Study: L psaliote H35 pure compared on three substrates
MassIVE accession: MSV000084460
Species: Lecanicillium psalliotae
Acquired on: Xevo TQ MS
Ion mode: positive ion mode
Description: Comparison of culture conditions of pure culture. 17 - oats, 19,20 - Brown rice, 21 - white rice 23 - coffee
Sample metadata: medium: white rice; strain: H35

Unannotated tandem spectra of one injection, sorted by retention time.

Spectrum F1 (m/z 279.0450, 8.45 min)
[201.0468, 999]
[105.0689, 374]
[148.9361, 157]
[202.0530, 123]
[246.9155, 118]
[81.0678, 91]
[262.7774, 89]
[231.9783, 78]
[118.0390, 73]
[191.1367, 68]
[173.1284, 63]
[121.1012, 60]
[242.0256, 60]
[67.0585, 60]
[249.7562, 55]
[139.9113, 52]
[204.1110, 50]

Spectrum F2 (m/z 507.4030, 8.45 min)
[507.4040, 999]
[133.0993, 415]
[463.0728, 211]
[89.0624, 190]
[187.1440, 169]
[355.0886, 150]
[451.3654, 132]
[125.0986, 120]
[81.0359, 111]
[385.1870, 111]
[469.3263, 93]
[151.1535, 91]
[245.2220, 78]
[448.3000, 78]
[171.0910, 66]
[211.0839, 66]
[268.2563, 60]
[118.0316, 57]
[227.1222, 57]
[389.2043, 57]
[91.0515, 54]
[177.1317, 54]

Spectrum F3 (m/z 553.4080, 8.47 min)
[313.1804, 999]
[314.1810, 298]
[375.4135, 170]
[282.2502, 62]
[457.7291, 60]
[525.4028, 60]
[313.3275, 58]
[230.1001, 55]
[385.1543, 55]
[165.1578, 53]
[264.2640, 51]
[235.1214, 45]
[535.4838, 45]
[429.3160, 43]
[281.8628, 41]
[499.2226, 41]
[547.5558, 41]
[179.1773, 40]
[258.2895, 40]
[300.8941, 40]
[377.3918, 40]
[539.5206, 40]

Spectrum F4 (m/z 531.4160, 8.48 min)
[361.7987, 999]
[81.0662, 838]
[406.7928, 720]
[105.0011, 661]
[410.1258, 661]
[194.9985, 500]
[345.2124, 470]
[369.0982, 441]
[320.2646, 426]
[177.0292, 382]
[131.0710, 352]
[151.1106, 352]
[489.4139, 323]
[289.7925, 309]
[311.2432, 309]
[416.3733, 294]
[73.0263, 264]
[498.5844, 264]
[135.1161, 250]
[411.1198, 235]
[485.1954, 235]
[501.4018, 235]

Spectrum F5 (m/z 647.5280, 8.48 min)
[559.3958, 999]
[518.3920, 587]
[518.4236, 570]
[495.2673, 398]
[549.4041, 328]
[560.4056, 326]
[607.3760, 297]
[339.2716, 266]
[551.3158, 249]
[601.5310, 245]
[619.5234, 240]
[335.2199, 236]
[339.2887, 231]
[589.4820, 201]
[99.0841, 179]
[355.2864, 171]
[609.3981, 171]
[465.3581, 166]
[295.2621, 157]
[536.4827, 157]
[323.1770, 153]
[281.2479, 149]

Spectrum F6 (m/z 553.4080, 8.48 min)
[313.1801, 999]
[553.4042, 333]
[314.1854, 162]
[315.2091, 98]
[538.5048, 97]
[385.1525, 69]
[187.1468, 67]
[445.2819, 64]
[178.1581, 58]
[499.3488, 54]
[538.5259, 52]
[362.9962, 44]
[283.1570, 42]
[315.1845, 38]
[331.2404, 33]
[297.1836, 32]
[490.2672, 31]
[397.7560, 29]
[133.0860, 28]
[511.3021, 27]
[89.0612, 27]
[277.2131, 26]

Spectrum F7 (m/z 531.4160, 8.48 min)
[125.0485, 999]
[461.4082, 940]
[73.0302, 452]
[77.0057, 378]
[105.0093, 345]
[250.2522, 321]
[501.3177, 321]
[306.2903, 303]
[119.0867, 297]
[247.2292, 297]
[281.0983, 297]
[306.2737, 294]
[265.2104, 285]
[420.2400, 285]
[431.1586, 274]
[69.0746, 262]
[420.3666, 262]
[410.1324, 250]
[324.2864, 238]
[339.2809, 238]
[378.1881, 226]
[345.2010, 217]

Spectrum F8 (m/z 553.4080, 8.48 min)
[313.1807, 999]
[553.4020, 613]
[221.1932, 116]
[314.1835, 91]
[318.3054, 90]
[309.0856, 87]
[315.1910, 72]
[282.2735, 62]
[499.3420, 56]
[551.4360, 56]
[483.3337, 51]
[440.2166, 48]
[315.1750, 44]
[170.9921, 43]
[538.5002, 43]
[314.1670, 40]
[300.2971, 35]
[239.1472, 33]
[256.2694, 31]
[441.2576, 31]
[264.2630, 30]
[502.4972, 30]

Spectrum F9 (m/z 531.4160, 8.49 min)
[105.0033, 999]
[264.2727, 271]
[77.0084, 262]
[221.1841, 209]
[461.3906, 202]
[81.0681, 193]
[177.1109, 186]
[475.4158, 178]
[129.0323, 163]
[179.1422, 163]
[345.2048, 155]
[99.0493, 155]
[253.1758, 139]
[428.1285, 139]
[135.1275, 124]
[441.3866, 116]
[261.2258, 101]
[390.9370, 101]

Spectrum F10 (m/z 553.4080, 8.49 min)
[313.1795, 999]
[314.1834, 148]
[538.5234, 97]
[89.0640, 67]
[538.5071, 55]
[204.1173, 43]
[371.2384, 38]
[539.5438, 38]
[300.2832, 37]
[499.3250, 34]
[520.4146, 34]
[243.2081, 33]
[520.5148, 24]

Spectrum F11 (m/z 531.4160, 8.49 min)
[105.0009, 999]
[531.4179, 397]
[346.2163, 221]
[345.2125, 205]
[488.3635, 201]
[212.2614, 161]
[263.2520, 161]
[443.3718, 161]
[161.1307, 149]
[167.0718, 133]
[275.1944, 121]
[129.0433, 117]
[58.9987, 113]
[60.0668, 113]
[77.0011, 105]
[443.4149, 105]
[77.0085, 102]
[135.1203, 97]
[300.2788, 97]
[131.0942, 93]
[183.1662, 93]
[493.3314, 84]

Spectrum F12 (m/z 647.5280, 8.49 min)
[495.2623, 999]
[607.3680, 717]
[559.3925, 698]
[440.2159, 654]
[619.5289, 612]
[493.3917, 500]
[552.3346, 500]
[629.5330, 464]
[354.3120, 392]
[551.3307, 345]
[335.2249, 339]
[647.5328, 308]
[529.3590, 291]
[145.0305, 279]
[549.4049, 268]
[391.2495, 262]
[245.2404, 250]
[609.3798, 241]
[355.2823, 229]
[247.2424, 226]
[336.2873, 226]
[317.2018, 220]

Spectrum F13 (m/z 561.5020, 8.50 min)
[262.2576, 999]
[544.5040, 393]
[81.0709, 376]
[245.2302, 312]
[543.4755, 306]
[163.1481, 288]
[525.4698, 261]
[91.0490, 250]
[525.4476, 241]
[161.1315, 237]
[173.1388, 237]
[481.4934, 232]
[263.2570, 223]
[262.2221, 218]
[247.7243, 214]
[95.0844, 209]
[135.1088, 204]
[246.2350, 199]
[85.0666, 198]
[542.4603, 190]
[367.2790, 186]
[119.0866, 176]

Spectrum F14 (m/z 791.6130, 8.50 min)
[511.2911, 999]
[535.2939, 719]
[791.6040, 542]
[507.2845, 286]
[511.2619, 263]
[536.2867, 261]
[616.5106, 258]
[512.2944, 211]
[615.4724, 179]
[647.4962, 157]
[455.3536, 129]
[389.3029, 120]
[535.2583, 115]
[789.5516, 113]
[337.2701, 110]
[617.4841, 94]
[513.2945, 79]
[731.5558, 79]
[491.2946, 76]
[789.9750, 76]
[675.4226, 72]
[567.4934, 69]

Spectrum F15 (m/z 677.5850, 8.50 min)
[547.3887, 999]
[184.1528, 833]
[262.2439, 431]
[412.3635, 385]
[515.4031, 275]
[631.4707, 275]
[193.1252, 257]
[249.2391, 257]
[313.2138, 257]
[525.3709, 257]
[644.5939, 247]
[185.1487, 220]
[547.6255, 220]
[353.2574, 211]
[489.3382, 211]
[645.5671, 211]
[640.5966, 202]
[315.6690, 192]
[567.2993, 192]
[621.4672, 183]
[160.1188, 174]
[623.3900, 174]

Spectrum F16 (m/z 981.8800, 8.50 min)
[588.3788, 999]
[794.6508, 816]
[685.4938, 717]
[633.4902, 699]
[687.4998, 652]
[853.5771, 633]
[351.2429, 583]
[685.4633, 516]
[630.4846, 466]
[936.6588, 416]
[956.2787, 416]
[531.3964, 383]
[842.5854, 383]
[892.5866, 383]
[841.5746, 366]
[895.6230, 366]
[674.5160, 350]
[62.9020, 333]
[686.5037, 333]
[177.1379, 300]
[547.3872, 300]
[365.2406, 283]

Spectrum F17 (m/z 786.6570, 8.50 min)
[313.2727, 999]
[575.5014, 796]
[337.2744, 778]
[576.5055, 292]
[338.2776, 242]
[314.2772, 211]
[263.2328, 90]
[613.4899, 81]
[106.0745, 72]
[315.2769, 63]
[109.1037, 62]
[615.4465, 58]
[533.4002, 56]
[493.3874, 55]
[577.4780, 53]
[395.3093, 53]
[175.0810, 45]
[491.3683, 42]
[527.3463, 39]
[251.1366, 38]
[95.0813, 38]
[148.1194, 37]

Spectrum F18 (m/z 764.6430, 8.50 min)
[469.3395, 999]
[505.1965, 971]
[515.4506, 942]
[347.2559, 885]
[484.1765, 885]
[719.2573, 857]
[706.4280, 685]
[584.4976, 657]
[679.4486, 628]
[362.2206, 600]
[477.2532, 600]
[277.2025, 571]
[295.2317, 514]
[137.1345, 485]
[392.2951, 485]
[479.1638, 485]
[493.4003, 485]
[735.8035, 485]
[749.5817, 485]
[492.3746, 428]
[529.4309, 428]
[470.3429, 426]

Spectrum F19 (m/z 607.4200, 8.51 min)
[495.2664, 999]
[592.5648, 801]
[551.3330, 407]
[496.2699, 237]
[439.1985, 138]
[553.3303, 133]
[552.3302, 105]
[574.5612, 61]
[282.2756, 48]
[264.2593, 39]
[383.1480, 37]
[440.1988, 37]
[495.4513, 36]
[593.5717, 32]
[351.2162, 30]
[497.2819, 26]
[552.3587, 26]
[109.0952, 25]
[327.0747, 25]
[551.4016, 25]
[300.2773, 23]
[496.4486, 22]

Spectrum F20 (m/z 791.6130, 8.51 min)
[535.2919, 999]
[536.2905, 689]
[615.4812, 615]
[511.2962, 609]
[105.0693, 591]
[511.2728, 530]
[491.2652, 378]
[359.2562, 341]
[726.3978, 335]
[337.2764, 274]
[634.5048, 213]
[483.2998, 201]
[508.3156, 201]
[721.3936, 171]
[317.2380, 158]
[561.4403, 158]
[234.2243, 152]
[577.4976, 152]
[690.5328, 152]
[209.1328, 146]
[479.3838, 140]
[509.3869, 128]

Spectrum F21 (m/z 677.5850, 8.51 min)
[547.3893, 999]
[173.0939, 689]
[339.2563, 369]
[511.2671, 340]
[645.5538, 340]
[623.4103, 330]
[646.5820, 320]
[557.5192, 310]
[395.2560, 299]
[229.1868, 280]
[494.3396, 280]
[183.0326, 270]
[130.1049, 260]
[438.3006, 250]
[136.1089, 240]
[363.1872, 240]
[383.3197, 240]
[536.4256, 230]
[395.2767, 226]
[253.2424, 220]
[662.6062, 220]
[309.0734, 219]

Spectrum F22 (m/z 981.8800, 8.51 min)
[349.2193, 999]
[641.4891, 714]
[120.0903, 695]
[611.3029, 638]
[813.5983, 638]
[670.4954, 571]
[376.2629, 485]
[728.3695, 466]
[408.3130, 381]
[533.4218, 343]
[671.4933, 333]
[685.4823, 314]
[967.5079, 295]
[483.3961, 257]
[662.4444, 238]
[866.5792, 228]
[653.4767, 209]
[521.2676, 200]
[807.6392, 200]
[863.5665, 181]
[795.5829, 171]
[393.2494, 162]

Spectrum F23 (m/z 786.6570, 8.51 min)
[313.2711, 999]
[575.5024, 597]
[337.2732, 499]
[576.5067, 371]
[338.2771, 264]
[314.2778, 155]
[513.2872, 126]
[577.5093, 117]
[215.1095, 97]
[146.0648, 76]
[613.4830, 63]
[479.3741, 56]
[465.3589, 48]
[311.2866, 46]
[617.4540, 46]
[163.1501, 44]
[263.2310, 43]
[595.4929, 41]
[123.1186, 37]
[81.0686, 36]
[93.0727, 34]
[277.2219, 33]

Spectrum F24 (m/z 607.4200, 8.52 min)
[495.2612, 999]
[592.5649, 532]
[496.2691, 294]
[551.3215, 174]
[552.3230, 126]
[439.1995, 121]
[383.1344, 97]
[593.5679, 87]
[574.5549, 68]
[282.2726, 67]
[123.1238, 45]
[328.3294, 43]
[495.4730, 41]
[574.5264, 37]
[500.3761, 34]
[67.0575, 33]
[571.4762, 33]
[440.2048, 33]
[555.3051, 28]
[275.2715, 27]
[314.2726, 25]
[559.4717, 25]

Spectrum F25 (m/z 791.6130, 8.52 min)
[535.2831, 999]
[511.2915, 383]
[615.4946, 302]
[147.1251, 178]
[512.2982, 160]
[536.2812, 139]
[536.3085, 133]
[616.5013, 123]
[537.3282, 106]
[537.2871, 101]
[669.5079, 94]
[697.9850, 90]
[262.2516, 85]
[165.1337, 74]
[787.7545, 67]
[177.1148, 64]
[491.3012, 59]
[220.2101, 53]
[492.3341, 51]

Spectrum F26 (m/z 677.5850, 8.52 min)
[525.4190, 999]
[339.2502, 733]
[675.5179, 653]
[155.0724, 506]
[323.1278, 493]
[135.1145, 440]
[645.5437, 440]
[531.3829, 413]
[399.2555, 400]
[322.0706, 386]
[175.1479, 373]
[353.2723, 373]
[443.4100, 373]
[376.3462, 360]
[545.3726, 360]
[259.1993, 346]
[341.2927, 346]
[662.4346, 333]
[205.1601, 320]
[383.3148, 320]
[367.3031, 293]
[162.9855, 280]

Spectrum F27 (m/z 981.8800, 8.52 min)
[632.4897, 999]
[671.5184, 882]
[179.1439, 764]
[685.4949, 750]
[145.1031, 674]
[668.5117, 602]
[351.2513, 588]
[362.1190, 573]
[777.5940, 487]
[276.1967, 485]
[500.4031, 470]
[654.4764, 470]
[133.1025, 411]
[600.4987, 411]
[777.6231, 397]
[550.4379, 338]
[653.4571, 323]
[392.3120, 309]
[686.5143, 309]
[813.5035, 309]
[939.6319, 309]
[871.6185, 294]

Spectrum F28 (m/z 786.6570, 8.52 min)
[575.5041, 999]
[313.2737, 756]
[337.2726, 658]
[338.2727, 264]
[337.2865, 260]
[576.4968, 249]
[576.5214, 131]
[314.2786, 111]
[577.5003, 60]
[109.0991, 46]
[506.3517, 46]
[385.2397, 45]
[81.0697, 40]
[95.0871, 36]
[245.2275, 34]
[543.4879, 26]
[263.2328, 25]
[239.2332, 24]
[506.3920, 24]
[575.5557, 23]
[328.2038, 22]
[222.2319, 21]

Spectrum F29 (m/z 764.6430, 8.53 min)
[745.3428, 999]
[577.5201, 621]
[745.5258, 508]
[635.3289, 454]
[251.2441, 409]
[625.4488, 379]
[636.5231, 379]
[531.3989, 363]
[621.4558, 363]
[381.2675, 333]
[469.3341, 333]
[278.2097, 318]
[479.1147, 318]
[507.3552, 303]
[260.1872, 272]
[237.1860, 257]
[361.2512, 257]
[491.2789, 257]
[601.1732, 257]
[156.0794, 242]
[484.3478, 242]
[595.4988, 242]

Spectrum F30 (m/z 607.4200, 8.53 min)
[495.2634, 999]
[592.5623, 462]
[496.2704, 361]
[551.3290, 260]
[439.2026, 193]
[282.2737, 78]
[328.3254, 65]
[552.3295, 60]
[383.1357, 50]
[295.2299, 43]
[279.2254, 37]
[440.2042, 35]
[553.3374, 34]
[575.5138, 34]
[149.1278, 31]
[384.1420, 28]
[349.2350, 27]
[441.2063, 24]

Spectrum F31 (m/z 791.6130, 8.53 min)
[511.2902, 999]
[615.4963, 918]
[535.2822, 833]
[791.6101, 466]
[536.2910, 413]
[535.3096, 340]
[515.4070, 304]
[615.4769, 283]
[511.3462, 252]
[436.3210, 244]
[697.4681, 226]
[745.5273, 226]
[377.1975, 217]
[193.1232, 207]
[199.1504, 207]
[511.2635, 207]
[313.2712, 184]
[508.3670, 166]
[95.0815, 147]
[356.2985, 138]

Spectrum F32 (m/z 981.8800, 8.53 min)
[685.5043, 999]
[653.4684, 781]
[849.5434, 613]
[351.2546, 590]
[80.0118, 533]
[600.3500, 500]
[603.3717, 477]
[977.9301, 465]
[687.4816, 443]
[653.4920, 431]
[97.0578, 420]
[584.3714, 329]
[837.5759, 329]
[669.4745, 318]
[686.4936, 318]
[815.0057, 318]
[335.2607, 306]
[684.4440, 306]
[979.7104, 306]
[305.2472, 295]
[494.3874, 295]
[671.4894, 295]

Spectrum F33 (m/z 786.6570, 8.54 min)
[313.2729, 999]
[337.2759, 893]
[575.4978, 653]
[338.2742, 257]
[576.5067, 184]
[314.2824, 130]
[263.2369, 91]
[314.2671, 78]
[333.2246, 71]
[513.3172, 37]
[123.1233, 32]
[491.3747, 30]
[315.2732, 29]
[127.1282, 27]
[505.3432, 26]
[239.2394, 26]
[245.2290, 25]
[121.1023, 25]
[179.1328, 23]
[336.9772, 22]
[81.0669, 21]
[616.4892, 21]

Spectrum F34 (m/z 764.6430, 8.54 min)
[749.5499, 999]
[579.4084, 924]
[133.1006, 775]
[675.5500, 611]
[369.1869, 566]
[367.2561, 552]
[659.5032, 492]
[736.0803, 492]
[369.2882, 462]
[607.4302, 432]
[282.0440, 388]
[213.1065, 386]
[177.1324, 343]
[196.9670, 343]
[521.1760, 343]
[546.4184, 328]
[723.5038, 328]
[466.2876, 313]
[583.5023, 313]
[657.5054, 313]
[299.0799, 298]
[327.2585, 298]

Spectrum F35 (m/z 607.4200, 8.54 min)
[495.2639, 999]
[592.5624, 343]
[551.3257, 320]
[496.2693, 274]
[439.2024, 201]
[552.3268, 163]
[497.2785, 50]
[282.2785, 45]
[440.1978, 43]
[574.5526, 39]
[264.2669, 37]
[441.2144, 35]
[553.3198, 32]
[205.2077, 27]
[149.1332, 21]

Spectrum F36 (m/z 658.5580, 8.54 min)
[319.2244, 999]
[375.2498, 595]
[320.2282, 215]
[376.2538, 171]
[339.2910, 137]

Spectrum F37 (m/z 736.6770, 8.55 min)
[262.2518, 999]
[263.2557, 244]
[280.2598, 99]
[177.0567, 93]
[312.3272, 90]
[559.5616, 89]
[574.5482, 74]
[558.5529, 65]
[556.5621, 59]
[557.5444, 54]
[556.5331, 53]
[163.0388, 44]
[264.2540, 42]
[575.5666, 32]
[250.2524, 30]
[177.0653, 29]
[119.0875, 26]
[558.6875, 23]
[117.0399, 23]
[598.4942, 23]
[145.0275, 23]
[339.2960, 22]

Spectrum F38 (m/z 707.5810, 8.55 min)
[147.0453, 999]
[319.2535, 765]
[618.4808, 609]
[133.0865, 562]
[645.5289, 515]
[620.8423, 484]
[173.1307, 453]
[593.4695, 437]
[688.6542, 422]
[449.2959, 390]
[423.2378, 375]
[639.4708, 359]
[105.0675, 343]
[271.2038, 328]
[338.2570, 328]
[620.4512, 312]
[499.3807, 297]
[409.2961, 281]
[437.2791, 281]
[594.3817, 265]
[661.4519, 265]
[690.2480, 250]

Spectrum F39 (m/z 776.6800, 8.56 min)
[638.4859, 999]
[231.1384, 765]
[497.3627, 655]
[337.2765, 570]
[479.3642, 445]
[495.3584, 424]
[441.1566, 406]
[481.3479, 382]
[615.5040, 382]
[589.4903, 367]
[692.5445, 367]
[559.3820, 336]
[641.4922, 336]
[703.5465, 320]
[761.6003, 304]
[498.3678, 281]
[407.2575, 265]
[193.0549, 258]
[184.0712, 242]
[243.2127, 242]
[621.5008, 242]
[86.0952, 234]

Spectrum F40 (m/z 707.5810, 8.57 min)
[93.0718, 999]
[596.4738, 573]
[705.4821, 308]
[211.1476, 181]
[545.1710, 176]
[393.3352, 152]
[688.6021, 147]
[102.1269, 137]
[411.3507, 132]
[343.1993, 118]
[335.2683, 113]
[452.3540, 103]
[549.3766, 103]
[110.1012, 98]
[239.1763, 98]
[155.0667, 93]
[179.1480, 93]
[377.2700, 93]
[415.3318, 93]
[592.5168, 88]
[609.5237, 88]
[117.0698, 83]

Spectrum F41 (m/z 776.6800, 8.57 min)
[184.0765, 999]
[409.2729, 817]
[758.6181, 757]
[588.3181, 742]
[184.0649, 626]
[677.5426, 575]
[667.4771, 560]
[635.4631, 545]
[133.0753, 530]
[183.1279, 515]
[337.2576, 515]
[616.4865, 500]
[678.4848, 454]
[691.5425, 439]
[596.4815, 424]
[494.3528, 384]
[119.0806, 378]
[248.2084, 378]
[385.2174, 363]
[184.1413, 348]
[124.9979, 333]
[501.1287, 333]

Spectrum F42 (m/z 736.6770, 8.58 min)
[262.2542, 999]
[263.2556, 188]
[556.5446, 155]
[557.5525, 82]
[558.5553, 78]
[544.5483, 48]
[574.5629, 43]
[280.2648, 41]
[177.0543, 37]
[94.0635, 33]
[559.5588, 27]
[245.2276, 25]
[312.3361, 24]

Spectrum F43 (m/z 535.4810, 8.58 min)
[279.2318, 999]
[535.4803, 651]
[282.2810, 618]
[93.0678, 569]
[81.0715, 554]
[119.0879, 554]
[261.2213, 546]
[495.2524, 458]
[67.0553, 429]
[363.7978, 411]
[223.1785, 402]
[173.1334, 398]
[237.2027, 382]
[105.0728, 359]
[191.1807, 359]
[95.0823, 343]
[496.2993, 327]
[150.1308, 312]
[440.2088, 304]
[444.3703, 281]
[121.0957, 265]
[202.1662, 265]

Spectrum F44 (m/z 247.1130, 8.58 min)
[124.0872, 999]
[148.0854, 164]
[208.0282, 60]
[165.1163, 57]
[125.0830, 37]
[207.0298, 36]
[134.1005, 33]
[239.1696, 29]
[83.0607, 25]
[206.1365, 25]
[136.1176, 23]
[162.1284, 23]
[214.1513, 23]
[232.1730, 23]
[107.0577, 21]

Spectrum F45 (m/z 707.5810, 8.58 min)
[544.6572, 999]
[608.4153, 976]
[236.1228, 856]
[423.1755, 714]
[523.4242, 714]
[107.0826, 571]
[245.2192, 524]
[379.2859, 524]
[431.3512, 524]
[423.2677, 452]
[517.1766, 452]
[401.3125, 428]
[437.2791, 428]
[409.3590, 404]
[493.3752, 404]
[335.2027, 381]
[353.2946, 381]
[412.3672, 381]
[512.2629, 381]
[479.3000, 357]
[666.4603, 357]
[91.0587, 348]

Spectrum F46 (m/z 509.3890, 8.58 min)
[509.3851, 999]
[125.0892, 384]
[227.1260, 372]
[97.1037, 307]
[125.0994, 287]
[84.0966, 243]
[149.1270, 230]
[133.0827, 226]
[126.0964, 158]
[165.1710, 145]
[375.2926, 145]
[265.2506, 128]
[471.3297, 128]
[477.3761, 128]
[192.1873, 119]
[367.8025, 119]
[494.4723, 119]
[364.2722, 115]
[95.0852, 111]
[171.1104, 107]
[259.1200, 98]
[428.1815, 94]

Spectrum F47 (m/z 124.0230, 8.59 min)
[83.0584, 999]
[107.0623, 823]

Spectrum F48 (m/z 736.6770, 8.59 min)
[262.2535, 999]
[556.5421, 196]
[574.5541, 105]
[558.5524, 102]
[263.2511, 101]
[250.2470, 90]
[177.0561, 71]
[145.0262, 69]
[263.2633, 60]
[575.5634, 43]
[280.2692, 41]
[233.2302, 35]
[312.3245, 34]
[557.5330, 27]
[107.0866, 24]
[559.5615, 24]
[297.0768, 23]
[545.5354, 23]
[250.2635, 21]

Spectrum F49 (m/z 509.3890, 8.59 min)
[509.3820, 999]
[105.0706, 112]
[312.2626, 112]
[418.3286, 89]
[79.0589, 70]
[97.0956, 69]
[121.0981, 67]
[387.7910, 67]
[171.1073, 67]
[69.0355, 52]
[153.0943, 52]
[452.3687, 52]
[477.2946, 52]
[171.0950, 50]
[261.2264, 50]
[467.2358, 50]
[154.1206, 49]
[155.0793, 47]
[469.4543, 45]
[246.0684, 42]
[319.2595, 42]
[434.3703, 42]

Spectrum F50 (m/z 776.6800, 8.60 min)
[278.2418, 999]
[215.1623, 882]
[445.3221, 514]
[304.1677, 485]
[184.0697, 436]
[596.5309, 388]
[467.3582, 369]
[193.0507, 359]
[626.5001, 359]
[98.9880, 339]
[213.0517, 320]
[479.3527, 320]
[548.3946, 320]
[335.2144, 310]
[763.5590, 291]
[495.3498, 281]
[753.3881, 281]
[464.3297, 272]
[616.4861, 272]
[691.4584, 262]
[181.1185, 252]
[483.3653, 243]

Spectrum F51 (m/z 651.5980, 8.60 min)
[339.2894, 999]
[340.2907, 238]
[619.5229, 203]
[617.5105, 194]
[353.3059, 178]
[355.2862, 175]
[369.2972, 140]
[353.2667, 112]
[337.2735, 89]
[618.5129, 85]
[109.1010, 67]
[279.2323, 67]
[261.2213, 65]
[356.2904, 63]
[245.2276, 59]
[493.3918, 55]
[135.1190, 54]
[243.2134, 54]
[633.5392, 51]
[95.0868, 51]
[149.1339, 50]
[71.0528, 47]

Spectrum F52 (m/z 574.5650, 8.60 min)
[262.2528, 999]
[453.7715, 303]
[95.0923, 213]
[557.5553, 178]
[363.7891, 176]
[319.0914, 134]
[574.5615, 126]
[214.9149, 122]
[280.2643, 110]
[451.7886, 106]
[263.2430, 103]
[245.2255, 99]
[526.3049, 94]
[307.9464, 88]
[408.7836, 88]
[318.7943, 86]
[135.1187, 84]
[347.8093, 82]
[361.9164, 80]
[497.6685, 76]
[175.0092, 72]
[250.2515, 72]

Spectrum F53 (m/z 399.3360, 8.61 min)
[319.1906, 999]
[321.2110, 978]
[318.7940, 934]
[274.8039, 829]
[337.2335, 673]
[335.1900, 655]
[319.2113, 608]
[317.1756, 579]
[318.8615, 548]
[274.8736, 393]
[381.3493, 369]
[317.1920, 365]
[274.8199, 364]
[246.8067, 316]
[302.7835, 254]
[260.1666, 208]
[205.1149, 185]
[337.7382, 184]
[316.8726, 182]
[302.8973, 171]
[340.2962, 150]
[336.1969, 149]

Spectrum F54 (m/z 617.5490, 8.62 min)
[279.2307, 999]
[599.5020, 845]
[261.2206, 755]
[81.0703, 687]
[243.2114, 645]
[133.1027, 643]
[135.1196, 623]
[525.4665, 597]
[119.0908, 591]
[109.1017, 544]
[335.2551, 525]
[149.1337, 523]
[515.3884, 513]
[577.4404, 511]
[542.0604, 457]
[180.1415, 452]
[121.1016, 445]
[120.0939, 436]
[606.0399, 433]
[257.1138, 430]
[107.0849, 427]
[440.4712, 415]

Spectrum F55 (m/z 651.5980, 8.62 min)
[297.1378, 999]
[480.7000, 929]
[152.0565, 864]
[636.7986, 840]
[507.7135, 764]
[480.7226, 699]
[644.5171, 681]
[430.1465, 635]
[531.8524, 588]
[442.7314, 552]
[433.6870, 529]
[198.0315, 523]
[213.0635, 517]
[620.5334, 488]
[496.7130, 476]
[551.6006, 476]
[514.4789, 458]
[340.2869, 458]
[570.0831, 452]
[161.0595, 452]
[557.0364, 435]
[570.7137, 411]

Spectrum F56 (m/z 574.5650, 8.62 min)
[262.2538, 999]
[363.7916, 764]
[453.7809, 596]
[318.7876, 485]
[408.7809, 389]
[433.2090, 340]
[361.7886, 334]
[568.3428, 307]
[568.0840, 278]
[428.2034, 249]
[404.8437, 234]
[263.2448, 203]
[403.7308, 198]
[390.6568, 187]
[306.2643, 171]
[274.8077, 163]
[302.8225, 160]
[474.6935, 147]
[316.7986, 140]
[233.2334, 136]
[280.2681, 136]
[508.1484, 136]

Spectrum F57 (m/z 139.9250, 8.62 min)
[102.0149, 999]
[98.9620, 663]
[100.9568, 210]
[120.0206, 182]
[60.9834, 60]
[101.9640, 41]
[60.9889, 31]
[97.9574, 30]
[99.9620, 21]

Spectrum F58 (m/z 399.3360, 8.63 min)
[274.8003, 999]
[317.8448, 728]
[318.7978, 713]
[297.8269, 699]
[274.8783, 570]
[246.8099, 557]
[357.8516, 550]
[318.7818, 524]
[261.8912, 472]
[319.1882, 458]
[320.3016, 435]
[272.8053, 413]
[317.7816, 395]
[318.8641, 349]
[257.8772, 280]
[292.3538, 280]
[280.7981, 273]
[224.8967, 270]
[84.9611, 263]
[290.8023, 253]
[306.8159, 246]
[328.3459, 246]

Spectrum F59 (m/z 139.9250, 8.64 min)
[102.0130, 999]
[98.9624, 158]
[60.9874, 121]
[120.0249, 71]
[97.9589, 66]
[100.9580, 39]
[99.9667, 39]
[129.9558, 31]
[96.9612, 22]

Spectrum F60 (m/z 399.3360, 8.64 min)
[318.7876, 999]
[289.7869, 790]
[319.7921, 430]
[312.2762, 395]
[230.0915, 391]
[283.8492, 329]
[291.3350, 322]
[316.8761, 313]
[311.8508, 313]
[272.8344, 312]
[211.7919, 303]
[276.8275, 301]
[290.8296, 297]
[314.3381, 297]
[335.8570, 289]
[317.7861, 289]
[260.8343, 287]
[274.8013, 286]
[357.8564, 274]
[229.8457, 266]
[284.3162, 262]
[281.3049, 257]

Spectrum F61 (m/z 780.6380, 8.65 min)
[184.0705, 999]
[333.1496, 195]
[552.7075, 191]
[615.8417, 179]
[538.5660, 171]
[618.9220, 171]
[611.8104, 165]
[184.0877, 163]
[546.7844, 161]
[628.5562, 148]
[614.4352, 142]
[568.0145, 138]
[617.1146, 138]
[334.8270, 136]
[588.5773, 130]
[226.0887, 114]
[440.0682, 106]
[564.6255, 106]
[741.3784, 102]
[502.7128, 98]
[280.2612, 96]
[593.2900, 93]

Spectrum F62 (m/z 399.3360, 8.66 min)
[290.7839, 999]
[274.8013, 939]
[311.8512, 669]
[318.7924, 564]
[316.8038, 501]
[327.8603, 486]
[299.8411, 476]
[314.8593, 455]
[289.7858, 426]
[250.8490, 387]
[279.8606, 381]
[276.8501, 379]
[247.9988, 355]
[310.8351, 345]
[273.7948, 340]
[295.3122, 334]
[237.8349, 329]
[244.3069, 329]
[306.3453, 329]
[274.8688, 314]
[272.7832, 307]
[299.3422, 302]

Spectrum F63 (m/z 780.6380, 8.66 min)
[184.0747, 999]
[556.1202, 336]
[172.8657, 263]
[663.3636, 252]
[642.8934, 190]
[125.0021, 187]
[674.0800, 181]
[349.0267, 171]
[531.6655, 152]
[607.2524, 141]
[607.6698, 141]
[606.8440, 133]
[721.9732, 133]
[510.5088, 130]
[632.6642, 130]
[472.7987, 122]
[545.6971, 119]
[551.6189, 119]
[601.2581, 119]
[317.2441, 116]
[86.0970, 114]
[511.1082, 114]
